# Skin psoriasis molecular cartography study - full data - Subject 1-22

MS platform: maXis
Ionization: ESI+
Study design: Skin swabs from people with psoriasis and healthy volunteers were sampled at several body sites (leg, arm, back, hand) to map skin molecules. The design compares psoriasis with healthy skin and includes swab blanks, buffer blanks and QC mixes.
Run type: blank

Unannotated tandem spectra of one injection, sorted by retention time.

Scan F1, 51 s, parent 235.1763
over 20%: 235.1788,86.0971. 5 to 20%: 217.1069,217.0338. up to 5%: 217.1298,115.0791,218.1360,125.0319,205.2099,199.0970.

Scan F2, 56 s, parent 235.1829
over 20%: 235.1798. 5 to 20%: 86.0980,217.1047. up to 5%: 211.9275,87.1001,219.1291,203.9522,193.9923,201.1214,129.0504,174.8701,218.1057,159.8942,173.0775.

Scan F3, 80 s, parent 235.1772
over 20%: 235.1802. 5 to 20%: 86.0994. up to 5%: 217.1964,87.0981,229.9842,180.9472,189.0439,212.9935,181.1098,219.1364.

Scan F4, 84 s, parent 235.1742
over 20%: 86.0986,217.1049,201.0040,177.0066,99.0479. 5 to 20%: 221.2061. up to 5%: 220.9303.

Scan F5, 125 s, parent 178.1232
over 20%: 178.1239. 5 to 20%: 122.0194,143.0830,119.0508,150.0176,132.0090.

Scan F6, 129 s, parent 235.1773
over 20%: 235.1789. 5 to 20%: 86.0977,87.1077,218.1255. up to 5%: 152.0648,231.0849,195.9102,130.0846,201.0267,175.0981,219.0863,88.1034.

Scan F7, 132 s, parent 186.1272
over 20%: 186.1286,163.1147,169.0970,164.1147,170.1131,146.9722,181.9771,145.1096. 5 to 20%: 181.1307,182.1261.

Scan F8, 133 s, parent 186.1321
over 20%: 163.1129. 5 to 20%: 181.9487,153.9592,128.0725,181.1387,127.0896,114.9747.

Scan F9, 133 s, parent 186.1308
over 20%: 163.1156. 5 to 20%: 145.1029,107.0551,127.0413,137.0705,162.0100,181.1233,138.0327,181.9418,164.1113,153.0970.

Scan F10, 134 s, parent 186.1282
over 20%: 163.1135,186.1317,181.1342. 5 to 20%: 169.0878,145.1045,164.0376,101.0634,118.9419,86.0587,95.0159,165.1172,79.0252,115.9999,171.1024,114.9755,93.0373,182.1291,181.0150. up to 5%: 141.9577,155.1646.

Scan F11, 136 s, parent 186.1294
over 20%: 163.1145,186.1294,145.1088,181.1242. 5 to 20%: 117.0752,127.0944,161.0960,81.0714,118.0329,164.1145,163.1903,99.0612,128.9533,86.1013,93.0384,167.0757,120.9813,164.0005. up to 5%: 153.0951,146.1005.

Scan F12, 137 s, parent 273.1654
over 20%: 273.1639. 5 to 20%: 143.1066,207.0522,109.0634,167.1056,250.0698,240.1448. up to 5%: 255.1680,145.0751,229.0472,183.1009,191.1050,248.8765,244.9302,171.0998,239.0844,254.8202.

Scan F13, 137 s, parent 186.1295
over 20%: 163.1145,186.1315,181.1237. 5 to 20%: 181.9500,111.0424,99.0589,111.1188,93.0364,162.0912,127.0886,128.0887,126.0915,167.1361.

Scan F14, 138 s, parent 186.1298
over 20%: 163.1127,186.1306,181.1247. 5 to 20%: 127.0930,145.1048,183.1163,146.1037,89.0399,164.1250. up to 5%: 130.0480,153.0944,163.9456.

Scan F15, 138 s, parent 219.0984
over 20%: 219.0959,201.1042,109.0658. 5 to 20%: 202.0600.

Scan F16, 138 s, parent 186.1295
over 20%: 163.1138,186.1297,181.1231. 5 to 20%: 164.1132,127.0941,133.9823,109.0672,145.1065. up to 5%: 107.0555,182.1246,153.0518.

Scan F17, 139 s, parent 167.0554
over 20%: 167.0525,143.9949,151.0178,141.0983,131.0644,108.0898,151.1000,150.0444,151.0357,107.0871. 5 to 20%: 107.0377.

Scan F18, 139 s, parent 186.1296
over 20%: 186.1308,163.1132,181.1239. 5 to 20%: 145.1039,167.0993,79.0212,101.0693,169.0848. up to 5%: 127.0765,75.0263,89.0378,107.0495,153.0518,168.1450,182.1166,78.8706,93.0374.

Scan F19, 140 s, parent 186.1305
over 20%: 163.1134,186.1274,181.1247. 5 to 20%: 145.1041,107.0501,182.1316,127.0935,120.9560,118.0729,123.0821. up to 5%: 107.0797,163.9391,181.1023,181.9724,125.0585,146.1021,174.1071.

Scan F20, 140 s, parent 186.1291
over 20%: 186.1299,163.1131,181.1235,164.1137. 5 to 20%: 145.1024,127.0941,109.0502,95.0187,146.0985,169.1297,99.0647. up to 5%: 182.1249,79.0221,115.0554,169.0812,170.1268,163.0512,183.9488.

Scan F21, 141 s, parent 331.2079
over 20%: 331.2078. 5 to 20%: 307.2114,207.1253,127.0758,239.2447,149.0634. up to 5%: 269.0080,247.0877,223.1239,329.1973,297.1021,171.0089,216.9980,316.2550,189.0433,113.0942,295.1961,271.9080,159.1198,321.9572.

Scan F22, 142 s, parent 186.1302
over 20%: 163.1146,186.1309,181.1246. 5 to 20%: 145.1049,164.1141. up to 5%: 127.0915,75.0253,107.0549,146.1081,182.1222,132.9635,177.0195,93.0371,167.0658,165.1217,95.0132,163.1859.

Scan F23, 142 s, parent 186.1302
over 20%: 163.1140,186.1295,181.1230. 5 to 20%: 145.1045,164.1161,127.0924. up to 5%: 182.1263,97.0521,122.1027,89.0427,75.0273,79.0237,128.0946,93.0329,165.1131,99.0611,151.0795,139.0739,123.0421,117.0681,125.0664,181.9492,162.1012,164.9888,146.1036,111.0431,180.9869.

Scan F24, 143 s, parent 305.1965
over 20%: 171.0136,305.1998,156.0713,281.0491,230.1228,251.2060,268.1664,177.0313,221.1144,121.0140,251.1182,137.0027,212.9449,246.0916,240.1072,107.0481,269.1261,251.1047,215.1254,287.1818. 5 to 20%: 279.0162,244.9916.

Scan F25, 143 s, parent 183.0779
over 20%: 161.0978,183.0806. 5 to 20%: 97.0483,79.0271,179.1149,143.0889,131.9769,163.1173,133.0630,160.9704,115.0572,159.9764,155.0456,141.9603,115.9805,81.0715,97.9696.

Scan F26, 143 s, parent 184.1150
over 20%: 184.1144,161.0994,179.1092,163.1119. 5 to 20%: 159.9673,181.1246,162.0987,83.0885,146.0603. up to 5%: 107.0540,98.9809,109.0701,131.9667,81.0681,144.0848,93.0380,139.0435,143.0881,177.0221,145.1086,177.9770,142.9617,167.1087,174.9937,180.1290,101.0352,95.0270.

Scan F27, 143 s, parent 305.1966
over 20%: 305.1923,171.0154,239.1137,153.0054,161.0942,229.1312. 5 to 20%: 287.1504,163.0028,247.0444,168.0948,207.0277,153.0660,223.1090,238.0943,285.1243,303.1865,281.0421,112.8393,161.8909,267.1693. up to 5%: 135.9551,245.8607.

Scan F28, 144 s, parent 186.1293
over 20%: 163.1134,186.1303,181.1265,145.1031. 5 to 20%: 164.1145,127.0944,99.0625,182.1262. up to 5%: 95.0141,128.0941,165.1152,75.0285,161.0994,183.1177,180.1126,147.0816,163.0023,159.0034,162.9199,77.0057,167.1438,168.9432,167.1063,109.0642,121.0696,163.0608,143.9701,149.1328.

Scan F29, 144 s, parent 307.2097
over 20%: 307.2065,171.0132,223.1166,239.1146. 5 to 20%: 305.1982,289.2722,135.0780,207.9522,207.1322,117.0901,235.1785,115.0813,224.1142,155.0224,101.0599,289.1679,254.8688,236.0443,205.1270,271.1672,137.0095,152.9992,221.1042,299.0651,239.0830,113.0566,242.0992. up to 5%: 288.2587.

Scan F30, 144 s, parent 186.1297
over 20%: 163.1143,186.1308,181.1247. 5 to 20%: 164.1165,145.1053,75.0289,182.1235,99.0624. up to 5%: 127.0925,137.0608,115.0073,103.0632,89.0419,97.0485,151.0722,163.9663,181.9424,97.1010,128.0952,121.0651,79.0289,146.1142,95.0153,170.0928.

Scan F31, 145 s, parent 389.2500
over 20%: 389.2460,387.2405. 5 to 20%: 174.0824,121.0615,301.1742,278.1343,207.1217,235.0929,284.2099,375.1946,141.0918,278.1888,307.0558,211.1283,387.2827,315.0242,379.1227,144.1371,348.1941. up to 5%: 255.1083.

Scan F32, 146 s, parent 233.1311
over 20%: 233.1317. 5 to 20%: 218.1097,191.0904,155.0802,203.0813,91.0520,86.0979,206.1051,171.0653,217.1121,217.0890,204.0913,105.0684,205.0912. up to 5%: 202.0805,179.1336,210.9565.

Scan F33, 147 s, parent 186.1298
over 20%: 163.1149,186.1300,181.1232. 5 to 20%: 145.1032. up to 5%: 182.1218,164.1164,127.0927,99.0636,139.1111,147.0866,128.0980,139.0804,183.1234,162.1019,103.0594,165.1155,146.1036,139.1506,121.0659,163.1917,171.8419,87.0261,161.1030,89.0403,95.0127,93.0404.

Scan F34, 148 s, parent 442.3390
over 20%: 117.0895,426.3178,145.1149,425.3286,175.1307. 5 to 20%: 169.1200,252.1907,159.1373,292.0368,251.1708,367.2883,163.0567,234.1865,409.1261,381.2177,183.1269,115.0837,385.1928,424.0241,300.9488,310.2339,347.1841,425.1097,312.1148,442.3365,233.9644,327.1328,401.1270.

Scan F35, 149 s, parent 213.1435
over 20%: 91.0589,195.1307,190.9672,113.0607,197.1175,169.1586,195.1024.

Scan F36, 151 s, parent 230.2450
over 20%: 115.0801,202.9738,124.0889,154.0350.

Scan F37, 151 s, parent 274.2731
over 20%: 274.2734. 5 to 20%: 255.2628,254.2523. up to 5%: 256.2610,255.1769,125.0915,227.1679,217.0676,197.1196.

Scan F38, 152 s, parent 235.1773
over 20%: 235.1802. 5 to 20%: 86.0984,103.0553,217.0982,136.0755,189.0578,133.0602,219.1243,158.0805,179.1050,219.0372,195.1006,207.1807.

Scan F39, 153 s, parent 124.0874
over 20%: 124.0876. 5 to 20%: 107.0662.

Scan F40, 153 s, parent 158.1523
over 20%: 158.1556,83.0889. 5 to 20%: 94.0079,141.0851.

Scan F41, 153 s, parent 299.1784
over 20%: 299.1806. 5 to 20%: 280.2295,101.0951,185.1559,283.2580,257.2515,280.1340,279.2273,117.0878. up to 5%: 297.1567,189.1309,279.1391.

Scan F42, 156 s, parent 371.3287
over 20%: 268.2624,371.3274. 5 to 20%: 269.2679,131.0338,353.1404,215.1301,307.1006,331.1626. up to 5%: 191.1002,334.2181,315.0290,353.2315,354.3182,291.0759,109.0983,241.0633,313.1648,369.2927,131.0670,245.1006,251.1678,268.9629.

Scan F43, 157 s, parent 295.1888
over 20%: 295.1869,221.1151,109.0994,139.1113,239.1286. 5 to 20%: 279.2337,121.0612,99.0440,197.1487,255.2664,191.1036,207.1557,237.2274,249.1133,293.2071,215.1730,293.1665,165.0585,279.1898,193.1189,254.1866,277.2199,188.0818,170.1648,222.1173,151.0935,275.7870. up to 5%: 195.1732.

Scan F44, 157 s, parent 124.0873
over 20%: 124.0856. 5 to 20%: 123.0986,124.0355,123.0413.

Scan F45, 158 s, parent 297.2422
over 20%: 279.2264,282.2761,279.1639,295.1837,103.0284,243.1022,168.0385,193.1176,256.2555,254.1341,233.1758,193.1551,151.1477. 5 to 20%: 280.2315,137.0886,263.0933,258.2232,87.0417,279.6953.

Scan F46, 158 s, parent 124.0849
over 20%: 124.0854. 5 to 20%: 124.0376.

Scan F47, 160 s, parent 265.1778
over 20%: 113.0985,165.0891,115.0805,190.0629,249.2574,228.1465,152.0733,191.1069,181.0881,183.0157,219.1671,256.8554.

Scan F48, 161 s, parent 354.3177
over 20%: 331.3013,354.3165,332.3087,313.2942. 5 to 20%: 337.2168,349.3193,121.0693,191.1376,205.1111,296.0009,251.2791,127.0889,103.0563,95.0183,131.0881,327.2532,132.0881,245.0310,257.2245,165.0859,295.2225,271.7617,247.2035,352.2657,314.2861. up to 5%: 267.1587,111.0628.

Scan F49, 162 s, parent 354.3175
over 20%: 331.3011,354.3189,313.2865. 5 to 20%: 117.0720,295.2781,97.1030,147.0865,333.3157,135.0819,332.3068,337.3082,195.1031,129.0742,153.1664,200.0110,331.2087,99.0632,337.2250,107.0511,181.1349,220.1807,231.1421,101.0367. up to 5%: 317.2252,311.2866,127.0942,167.1158,181.0792.

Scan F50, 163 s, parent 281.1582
over 20%: 281.1583,219.1689. 5 to 20%: 245.1387,190.1326,279.1471,279.2337,209.1212,137.1301,242.9792.

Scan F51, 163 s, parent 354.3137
over 20%: 354.3180,331.3006,117.0722. 5 to 20%: 332.3035,313.3007,331.1984,295.2782,103.0584,113.1094,150.1083,75.0272,333.3028,211.1436,97.0504,199.0773,325.1512,230.1395,131.0882,335.2268,99.0621,133.0999,115.0432,351.3089,291.1185,314.2933,125.1328,209.1107,311.2740.
